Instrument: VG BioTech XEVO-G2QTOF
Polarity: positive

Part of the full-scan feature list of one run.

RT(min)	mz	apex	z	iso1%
4.58	627.282	1.6e3	1	16
4.58	167.071	1.4e3	-	-
4.58	407.290	1.0e3	-	-
4.58	461.326	6.7e2	-	-
4.58	407.294	1.1e3	-	-
4.58	185.080	7.7e2	-	-
4.58	439.198	6.4e2	-	-
4.59	565.207	6.7e2	-	-
4.59	567.229	7.1e2	-	-
4.59	616.788	7.4e2	-	-
4.59	469.260	6.3e2	-	-
4.60	616.288	1.2e3	1	42
4.60	550.223	6.7e2	-	-
4.60	1208.491	6.4e2	1	105
4.60	451.246	7.9e2	-	-
4.60	467.240	7.6e2	1	31
4.61	547.199	2.3e3	1	37
4.61	1212.543	6.3e2	-	-
4.61	753.326	1.2e3	-	-
4.61	616.284	1.1e3	-	-
4.61	424.202	8.3e2	-	-
4.61	957.424	6.7e2	-	-
4.61	1215.568	1.6e3	1	78
4.61	467.237	7.0e2	-	-
4.62	272.640	7.0e2	-	-
4.62	593.275	2.1e3	-	-
4.62	286.638	1.9e3	-	-
4.62	608.792	1.7e3	-	-
4.62	1192.509	8.3e2	-	-
4.62	612.293	6.9e2	-	-
4.62	956.428	2.1e3	1	52
4.62	277.632	1.6e3	2	37
4.62	313.129	8.5e2	-	-
4.62	626.303	6.8e2	-	-
4.63	640.277	9.3e2	-	-
4.63	283.170	7.9e2	-	-
4.63	423.250	7.6e2	-	-
4.63	209.118	6.8e2	-	-
4.63	387.105	2.0e3	1	18
4.63	231.050	8.9e2	-	-
4.63	295.120	8.9e2	-	-
4.63	606.266	2.1e3	-	-
4.63	127.039	9.4e2	-	-
4.63	231.054	9.4e2	-	-
4.63	485.205	8.7e2	1	24
4.63	957.425	6.8e2	-	-
4.64	794.345	1.1e3	-	-
4.64	794.366	7.7e2	-	-
4.64	313.130	8.9e2	-	-
4.64	811.349	8.8e2	-	-
4.64	916.384	1.3e3	1	52
4.64	574.271	1.0e3	-	-
4.64	295.116	1.0e3	-	-
4.64	404.184	1.1e3	-	-
4.64	547.209	8.4e2	-	-
4.64	426.311	7.1e2	-	-
4.64	549.225	6.7e2	-	-
4.65	443.316	1.5e3	-	-
4.65	794.355	1.4e3	1	47
4.65	810.347	1.6e3	-	-
4.65	366.176	8.5e2	-	-
4.65	407.296	1.7e3	1	36
4.65	485.216	9.9e2	1	30
4.65	785.432	2.3e3	-	-
4.65	947.485	1.9e3	-	-
4.65	397.131	8.6e2	1	19
4.65	794.333	6.6e2	-	-
4.66	573.272	1.8e3	1	37
4.66	595.313	1.2e3	-	-
4.66	249.186	7.2e2	-	-
4.66	567.226	1.6e3	-	-
4.66	605.368	1.5e3	-	-
4.66	623.378	8.5e2	-	-
4.66	786.431	8.7e2	-	-
4.66	329.248	1.6e3	1	27
4.66	947.471	1.4e3	-	-
4.66	311.236	1.1e3	-	-
4.66	948.491	1.0e3	1	37
4.66	309.099	7.4e2	-	-
4.66	101.097	2.0e3	-	-
4.66	235.170	8.0e2	-	-
4.66	426.308	6.7e2	-	-
4.67	422.193	7.8e2	-	-
4.67	947.505	6.4e2	-	-
4.67	325.114	6.6e2	-	-
4.68	175.149	1.8e3	-	-
4.68	565.212	7.8e2	-	-
4.68	193.160	7.1e2	-	-
4.68	785.425	1.2e3	-	-
4.68	769.323	9.8e2	-	-
4.68	572.260	1.2e3	-	-
4.68	441.301	1.0e3	-	-
4.68	327.229	6.2e2	-	-
4.71	143.071	7.8e2	-	-
4.71	365.139	1.0e3	1	23
4.71	409.176	6.9e2	-	-
4.71	407.259	2.3e3	1	34
4.71	342.655	1.1e3	-	-
4.71	756.348	6.4e2	-	-
4.71	351.158	1.0e3	-	-
4.71	303.232	6.8e2	-	-
4.71	251.069	6.4e2	-	-
4.71	720.327	1.2e3	1	66
4.71	123.117	6.3e2	-	-
4.72	342.154	2.2e3	-	-
4.72	568.236	9.6e2	-	-
4.72	735.315	1.4e3	-	-
4.72	553.247	8.6e2	-	-
4.72	350.151	1.6e3	-	-
4.72	125.097	8.7e2	-	-
4.73	381.140	7.5e2	1	30
4.73	439.278	7.3e2	-	-
4.73	624.292	6.2e2	-	-
4.73	720.315	7.7e2	1	65
4.73	756.329	8.9e2	-	-
4.73	721.338	8.2e2	-	-
4.73	165.128	7.2e2	-	-
4.74	640.278	1.2e3	-	-
4.74	805.313	8.0e2	-	-
4.74	147.117	8.8e2	-	-
4.74	495.162	1.4e3	1	29
4.74	422.196	7.2e2	-	-
4.74	740.347	7.1e2	-	-
4.74	440.199	1.4e3	1	22
4.74	624.285	8.2e2	-	-
4.75	458.211	1.7e3	1	23
4.75	457.293	1.4e3	-	-
4.75	549.221	7.4e2	-	-
4.75	203.179	7.1e2	-	-
4.75	201.161	6.7e2	-	-
4.75	350.653	6.4e2	-	-
4.75	502.265	1.4e3	1	41
4.75	135.081	1.1e3	-	-
4.75	194.118	2.3e3	-	-
4.75	421.186	2.0e3	-	-
4.75	133.102	1.7e3	1	12
4.75	787.308	6.8e2	-	-
4.76	209.154	2.2e3	1	23
4.76	439.285	1.6e3	-	-
4.76	787.299	8.9e2	-	-
4.76	187.060	1.1e3	-	-
4.76	784.378	1.1e3	-	-
4.76	421.277	1.1e3	-	-
4.76	607.369	1.2e3	-	-
4.76	421.272	1.2e3	-	-
4.76	827.440	8.3e2	1	37
4.76	809.428	6.5e2	1	43
4.76	989.494	2.1e3	1	39
4.76	407.294	2.0e3	-	-
4.76	990.492	8.5e2	-	-
4.76	1153.553	8.1e2	-	-
4.76	705.342	7.5e2	-	-
4.77	971.487	8.2e2	1	82
4.77	177.055	1.7e3	-	-
4.77	426.313	9.0e2	1	29
4.77	719.322	7.8e2	-	-
4.77	724.360	1.3e3	-	-
4.77	454.269	8.5e2	-	-
4.77	765.363	8.0e2	-	-
4.77	408.300	6.4e2	-	-
4.77	205.071	1.4e3	-	-
4.77	459.273	1.1e3	1	36
4.77	367.125	7.9e2	1	25
4.77	487.270	1.5e3	-	-
4.77	127.040	8.9e2	-	-
4.77	765.375	8.7e2	-	-
4.77	367.120	7.2e2	-	-
4.77	141.094	6.4e2	-	-
4.78	425.305	2.3e3	1	37
4.78	459.304	1.5e3	-	-
4.78	329.248	1.7e3	-	-
4.78	151.076	1.3e3	-	-
4.78	1333.496	8.8e2	-	-
4.78	425.268	8.1e2	1	38
4.78	435.253	9.1e2	-	-
4.78	1093.533	6.4e2	-	-
4.78	265.161	6.4e2	-	-
4.78	408.295	6.4e2	-	-
4.78	489.283	1.9e3	-	-
4.78	187.097	1.3e3	-	-
4.78	1173.488	1.1e3	1	58
4.78	285.187	7.4e2	-	-
4.78	1225.649	6.4e2	1	81
4.79	1225.611	1.4e3	1	63
4.79	311.238	9.7e2	-	-
4.79	1332.504	7.8e2	-	-
4.79	999.881	7.8e2	-	-
4.79	451.240	6.3e2	-	-
4.79	1333.177	1.6e3	-	-
4.79	1000.636	6.5e2	-	-
4.79	1333.514	1.4e3	-	-
4.79	205.070	1.0e3	-	-
4.79	255.213	1.2e3	-	-
4.79	570.247	1.2e3	-	-
4.79	411.329	6.9e2	-	-
4.79	271.205	6.4e2	-	-
4.79	557.383	9.0e2	-	-
4.80	458.208	8.4e2	-	-
4.80	591.286	6.5e2	-	-
4.80	395.333	1.6e3	-	-
